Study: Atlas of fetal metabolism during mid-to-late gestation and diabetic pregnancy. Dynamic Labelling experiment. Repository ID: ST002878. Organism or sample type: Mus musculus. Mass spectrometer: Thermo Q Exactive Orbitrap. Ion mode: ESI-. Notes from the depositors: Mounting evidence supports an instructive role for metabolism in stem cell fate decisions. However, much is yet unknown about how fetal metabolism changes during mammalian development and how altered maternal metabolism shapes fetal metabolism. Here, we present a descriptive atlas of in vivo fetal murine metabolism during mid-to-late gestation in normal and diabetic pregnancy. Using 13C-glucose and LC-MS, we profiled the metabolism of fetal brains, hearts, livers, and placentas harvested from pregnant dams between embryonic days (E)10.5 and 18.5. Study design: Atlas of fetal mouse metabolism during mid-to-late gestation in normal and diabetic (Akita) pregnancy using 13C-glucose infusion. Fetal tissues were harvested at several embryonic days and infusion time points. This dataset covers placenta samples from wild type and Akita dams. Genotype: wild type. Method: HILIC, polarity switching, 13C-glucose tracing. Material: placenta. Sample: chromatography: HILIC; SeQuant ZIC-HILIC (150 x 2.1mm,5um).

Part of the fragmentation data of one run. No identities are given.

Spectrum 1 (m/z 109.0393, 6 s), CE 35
50.9796[7515], 51.2906[7051], 53.5449[8193], 59.2454[7046], 60.7096[7197], 64.0276[7344], 65.7545[7998], 71.9398[10000], 79.8489[8135], 101.7149[9619], 102.2051[8960]

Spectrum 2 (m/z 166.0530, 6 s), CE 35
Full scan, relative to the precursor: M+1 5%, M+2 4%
79.9559[3870], 80.9637[307], 166.0531[10000]

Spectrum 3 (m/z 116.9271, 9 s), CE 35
60.9915[85], 73.0281[235], 99.9244[2195], 116.9271[10000]

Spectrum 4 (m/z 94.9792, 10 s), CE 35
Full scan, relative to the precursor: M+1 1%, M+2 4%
76.9686[10000], 94.9791[8501]

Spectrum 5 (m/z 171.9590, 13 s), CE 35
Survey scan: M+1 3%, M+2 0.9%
50.0049[1992], 65.9946[10000], 74.2267[2512], 74.7700[1937], 85.4640[1887], 93.7353[1913], 136.7917[2032], 145.2176[2255], 149.6719[2673], 155.3449[2288], 166.3839[2179]

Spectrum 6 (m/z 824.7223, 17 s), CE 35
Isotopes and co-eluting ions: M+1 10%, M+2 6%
83.9872[1414], 152.1272[1287], 243.1782[1534], 299.7010[1587], 400.8661[2502], 506.8292[3972], 528.7989[1504], 612.7938[10000], 718.7581[3022]

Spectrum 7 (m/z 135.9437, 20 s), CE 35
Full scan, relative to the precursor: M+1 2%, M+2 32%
109.9406[10000], 135.9436[6865]

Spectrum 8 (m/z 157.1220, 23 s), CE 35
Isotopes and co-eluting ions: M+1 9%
96.8634[202], 113.0593[901], 157.1219[10000]

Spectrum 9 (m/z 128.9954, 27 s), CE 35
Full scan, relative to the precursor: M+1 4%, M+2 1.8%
58.9925[7539], 68.9943[5786], 85.0280[864], 85.0644[357], 128.9954[10000]

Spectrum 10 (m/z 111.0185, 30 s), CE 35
53.7445[4092], 58.0335[4023], 58.7891[4045], 91.2948[4690], 111.0186[10000]

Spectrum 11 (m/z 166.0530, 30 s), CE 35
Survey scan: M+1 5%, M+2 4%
79.9559[3679], 80.9637[294], 166.0530[10000]

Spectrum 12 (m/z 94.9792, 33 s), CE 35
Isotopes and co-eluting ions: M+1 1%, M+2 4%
76.9686[10000], 94.9791[8813]

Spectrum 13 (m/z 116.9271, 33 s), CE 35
60.9915[246], 62.0486[70], 73.0281[594], 80.0108[73], 99.9243[2510], 110.0202[72], 116.9270[10000]

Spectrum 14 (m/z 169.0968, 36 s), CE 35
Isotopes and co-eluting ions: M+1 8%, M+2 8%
57.0675[164], 59.9840[175], 71.0124[630], 82.0288[261], 125.0960[594], 169.0970[10000]

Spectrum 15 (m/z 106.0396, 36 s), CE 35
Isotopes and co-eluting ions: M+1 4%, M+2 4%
64.0177[674], 65.0130[1102], 68.0842[335], 106.0395[10000]

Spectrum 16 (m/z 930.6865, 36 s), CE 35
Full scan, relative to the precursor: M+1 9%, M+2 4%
93.8845[4702], 152.9416[4932], 612.7982[10000], 637.4503[6777], 718.7529[9053], 835.2511[6494]

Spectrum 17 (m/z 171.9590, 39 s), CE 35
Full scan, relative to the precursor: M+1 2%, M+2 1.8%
65.9947[10000], 67.9571[3076], 82.9464[3652], 115.1443[3538]

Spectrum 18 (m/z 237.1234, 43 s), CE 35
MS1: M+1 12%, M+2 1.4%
76.0532[175], 193.1335[1312], 237.1238[10000]

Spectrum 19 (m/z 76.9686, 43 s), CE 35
59.9659[77], 76.9686[10000]

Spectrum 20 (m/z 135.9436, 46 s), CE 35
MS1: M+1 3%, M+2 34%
109.9406[10000], 135.9437[5830]

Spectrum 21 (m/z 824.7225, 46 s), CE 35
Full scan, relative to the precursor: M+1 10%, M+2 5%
82.8785[1298], 112.9361[1260], 329.7837[1605], 506.8295[2374], 534.9435[1774], 576.5723[1866], 576.6647[1814], 612.7963[10000], 655.9373[2073], 718.7560[2000]

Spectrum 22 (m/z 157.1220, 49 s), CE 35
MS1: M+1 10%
67.0608[202], 94.9792[268], 113.0594[1379], 113.0957[317], 157.1221[10000]

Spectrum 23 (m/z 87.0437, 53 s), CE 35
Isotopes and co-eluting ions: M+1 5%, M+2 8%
52.7548[450], 53.2889[456], 55.9160[439], 62.6543[461], 64.5795[522], 87.0437[10000]

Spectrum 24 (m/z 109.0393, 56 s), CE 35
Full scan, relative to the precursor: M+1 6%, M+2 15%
56.2582[9287], 63.9843[8921], 83.2931[9424], 96.3884[8442], 98.4492[10000]

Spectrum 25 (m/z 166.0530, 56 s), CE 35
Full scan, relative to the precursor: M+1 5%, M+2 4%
79.9558[3853], 80.9637[288], 166.0530[10000]

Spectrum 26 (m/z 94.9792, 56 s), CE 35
76.9686[10000], 94.9792[8398]

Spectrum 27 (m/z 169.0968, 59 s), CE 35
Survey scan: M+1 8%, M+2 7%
69.0173[181], 71.0125[849], 78.9929[201], 82.0282[282], 123.0914[198], 125.0957[640], 169.0970[10000]

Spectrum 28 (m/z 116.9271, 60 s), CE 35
60.9919[117], 66.0005[94], 73.0280[847], 77.9400[108], 99.9243[2593], 116.9270[10000]

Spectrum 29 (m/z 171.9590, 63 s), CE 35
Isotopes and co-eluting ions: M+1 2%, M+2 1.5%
65.9949[10000], 107.9051[4351], 160.1181[4807]

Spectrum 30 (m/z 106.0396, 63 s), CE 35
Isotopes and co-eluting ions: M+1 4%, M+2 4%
64.0177[811], 65.0130[1281], 69.0064[315], 106.0396[10000]

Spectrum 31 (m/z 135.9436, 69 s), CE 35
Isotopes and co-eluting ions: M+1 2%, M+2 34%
109.9406[10000], 135.9437[5942]

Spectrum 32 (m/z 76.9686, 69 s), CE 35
75.9608[693], 76.9686[10000]

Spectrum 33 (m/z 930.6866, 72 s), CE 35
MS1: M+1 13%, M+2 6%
96.9170[8418], 121.0930[7427], 148.0668[9121], 290.2455[10000]

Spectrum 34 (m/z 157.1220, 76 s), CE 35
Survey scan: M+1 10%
111.0798[253], 113.0593[967], 113.0963[267], 145.8908[234], 157.1221[10000]

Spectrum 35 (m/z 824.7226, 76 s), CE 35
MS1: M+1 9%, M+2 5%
61.3574[2312], 62.3396[2224], 63.6679[2368], 91.1825[5767], 91.1880[5884], 99.5394[2281], 156.6010[2578], 166.5656[2888], 285.7449[3042], 506.8330[2888], 612.7933[10000]

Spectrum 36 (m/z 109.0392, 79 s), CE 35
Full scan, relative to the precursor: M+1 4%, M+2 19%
55.4269[8975], 56.3439[8647], 96.0403[10000], 99.6382[9858]

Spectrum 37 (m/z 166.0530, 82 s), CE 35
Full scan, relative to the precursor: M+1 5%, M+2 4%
79.9559[3818], 80.9637[346], 166.0530[10000]

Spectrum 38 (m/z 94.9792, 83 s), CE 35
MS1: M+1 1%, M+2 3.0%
76.9686[10000], 94.9791[8984]

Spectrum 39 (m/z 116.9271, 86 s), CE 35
60.9916[353], 71.0487[112], 73.0280[782], 99.9244[2571], 116.9269[10000]

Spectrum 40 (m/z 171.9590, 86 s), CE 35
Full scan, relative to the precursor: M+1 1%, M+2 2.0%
65.9945[10000], 99.1379[9059], 104.0523[8427], 166.0537[9779]

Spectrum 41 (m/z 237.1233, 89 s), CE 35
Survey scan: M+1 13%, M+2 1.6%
96.9585[170], 166.0535[226], 193.1333[1382], 210.2227[196], 237.1235[10000]

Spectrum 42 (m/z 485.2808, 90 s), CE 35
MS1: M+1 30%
53.9184[102], 53.9214[509], 469.2486[77], 485.2808[10000]

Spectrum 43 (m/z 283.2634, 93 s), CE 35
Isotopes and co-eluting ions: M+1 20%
283.1974[70], 283.2633[10000], 283.3284[63]

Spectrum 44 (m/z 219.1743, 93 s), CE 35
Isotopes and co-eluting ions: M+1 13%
100.0655[87], 103.8865[83], 105.0662[88], 106.0144[94], 121.1099[91], 197.7630[111], 219.1744[10000]

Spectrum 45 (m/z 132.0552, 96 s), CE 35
63.5187[334], 67.6525[280], 70.1757[320], 71.8023[364], 79.4960[325], 99.9242[487], 106.9654[325], 115.9193[10000]

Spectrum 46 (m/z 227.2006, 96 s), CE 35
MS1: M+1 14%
227.2007[10000], 227.2472[65]

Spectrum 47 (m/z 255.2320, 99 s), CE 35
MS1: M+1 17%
126.8475[52], 255.2321[10000]

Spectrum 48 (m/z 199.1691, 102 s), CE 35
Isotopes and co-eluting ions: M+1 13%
54.0672[71], 79.9561[228], 111.0808[73], 119.0488[3159], 128.0687[72], 128.9953[144], 135.0448[74], 155.1430[146], 199.1691[10000]

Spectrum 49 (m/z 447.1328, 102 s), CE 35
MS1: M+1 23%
78.9575[531], 83.0823[62], 87.9666[70], 124.9999[76], 148.9993[341], 161.8735[74], 225.0063[435], 372.7577[75], 417.1226[119], 442.2437[74], 447.1327[10000]

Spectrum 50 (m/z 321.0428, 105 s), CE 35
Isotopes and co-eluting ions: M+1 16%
58.0284[1987], 68.8907[611], 74.8897[656], 79.9559[4900], 80.9637[1605], 119.0487[1963], 120.0523[1931], 121.0281[5142], 122.0314[4106], 135.0432[757], 136.0468[1279], 161.1075[701], 228.1513[765], 242.0894[10000], 277.7539[892], 278.2480[1819]

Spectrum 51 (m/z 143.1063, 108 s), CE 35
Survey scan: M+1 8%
96.9524[61], 99.0437[158], 143.1063[10000]

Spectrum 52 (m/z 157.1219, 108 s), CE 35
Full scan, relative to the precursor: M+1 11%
84.0812[67], 113.0594[246], 134.9712[59], 157.1221[10000]

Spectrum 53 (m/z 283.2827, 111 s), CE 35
58.0283[10000], 60.0325[2336], 167.9307[2861], 221.1908[5380], 239.2010[4583]

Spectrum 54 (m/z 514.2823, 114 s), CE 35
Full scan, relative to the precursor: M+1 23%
60.9000[150], 455.0241[196], 514.2827[10000]

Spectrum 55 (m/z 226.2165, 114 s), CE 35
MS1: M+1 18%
58.0284[1227], 182.1536[1504], 208.1698[271], 226.2167[10000]

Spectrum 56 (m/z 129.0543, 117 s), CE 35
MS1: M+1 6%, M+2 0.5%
58.9924[2114], 62.8935[296], 68.9942[2140], 85.0280[586], 96.9088[354], 101.0594[1106], 129.0543[10000]

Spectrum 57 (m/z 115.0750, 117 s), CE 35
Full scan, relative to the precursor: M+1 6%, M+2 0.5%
71.0125[138], 71.0489[108], 115.0750[10000]

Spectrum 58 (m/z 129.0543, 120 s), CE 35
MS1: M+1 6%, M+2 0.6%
69.0331[323], 85.0644[10000], 113.0592[300], 129.0542[232]

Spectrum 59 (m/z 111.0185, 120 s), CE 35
54.5968[3206], 72.7420[3586], 91.1826[4600], 91.1874[5112], 111.0186[10000]

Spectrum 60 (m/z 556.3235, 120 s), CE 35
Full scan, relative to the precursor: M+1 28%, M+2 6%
78.9576[3398], 96.9682[537], 110.9836[368], 111.9553[500], 124.9996[2451], 136.9993[242], 151.0153[211], 152.9944[6362], 163.0152[432], 171.0048[260], 179.0096[427], 180.0180[1000], 238.0843[284], 255.2322[10000], 409.2355[721], 419.2557[231], 435.2505[377], 464.2760[481]

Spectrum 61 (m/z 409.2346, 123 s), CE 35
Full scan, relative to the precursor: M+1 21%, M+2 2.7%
78.9576[3340], 96.9683[296], 152.9944[10000], 255.2320[387]

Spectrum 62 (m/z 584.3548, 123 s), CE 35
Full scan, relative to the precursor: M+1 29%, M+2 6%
78.9575[3765], 96.9683[450], 110.9838[256], 111.9552[721], 124.9996[2952], 136.9992[251], 151.0154[323], 152.9943[6685], 163.0150[488], 167.0102[381], 171.0054[291], 179.0100[490], 180.0177[967], 181.0264[211], 238.0835[289], 283.2633[10000], 437.2664[1033], 463.2817[304]

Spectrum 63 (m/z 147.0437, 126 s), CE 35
51.0463[2231], 61.9870[10000], 85.0282[3079], 87.0072[4448], 133.9975[3317]

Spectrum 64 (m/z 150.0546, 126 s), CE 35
74.0609[2393], 120.0443[3665], 129.8776[2764], 137.0466[10000]

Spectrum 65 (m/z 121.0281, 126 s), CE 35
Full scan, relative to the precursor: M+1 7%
54.9905[114], 93.0332[693], 108.0201[325], 121.0281[10000]

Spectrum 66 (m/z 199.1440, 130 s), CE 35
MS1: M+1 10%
128.9955[205], 181.1333[10000]

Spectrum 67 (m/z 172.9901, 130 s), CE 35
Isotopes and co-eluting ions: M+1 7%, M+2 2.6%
59.0125[309], 59.9422[282], 60.9287[282], 79.9558[661], 87.0071[382], 93.0332[9565], 111.0800[667], 129.0539[443], 154.9460[10000], 172.9897[5747]

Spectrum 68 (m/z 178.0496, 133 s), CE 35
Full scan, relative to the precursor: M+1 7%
78.9576[1886], 90.9224[1461], 108.9329[1575], 122.1314[936], 148.9994[10000], 160.0955[1005]

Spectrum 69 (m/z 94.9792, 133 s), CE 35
76.9686[10000], 94.9792[8706]

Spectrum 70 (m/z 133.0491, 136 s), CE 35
53.9149[316], 72.9916[854], 73.9678[345], 115.9192[10000], 133.0495[1151]

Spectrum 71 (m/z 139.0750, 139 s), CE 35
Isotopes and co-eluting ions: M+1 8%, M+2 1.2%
79.9559[963], 80.9635[199], 83.8831[122], 96.9590[367], 102.0719[119], 139.0750[10000]

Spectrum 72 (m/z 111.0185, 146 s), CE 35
83.0126[2898], 107.9869[2637], 111.0185[10000]

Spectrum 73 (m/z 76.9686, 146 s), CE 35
59.9658[86], 76.9686[10000]

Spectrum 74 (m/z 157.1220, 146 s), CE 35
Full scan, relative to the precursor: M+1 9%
53.9194[207], 65.0132[204], 87.0072[218], 93.9990[227], 98.0025[218], 113.0592[865], 157.1220[10000]
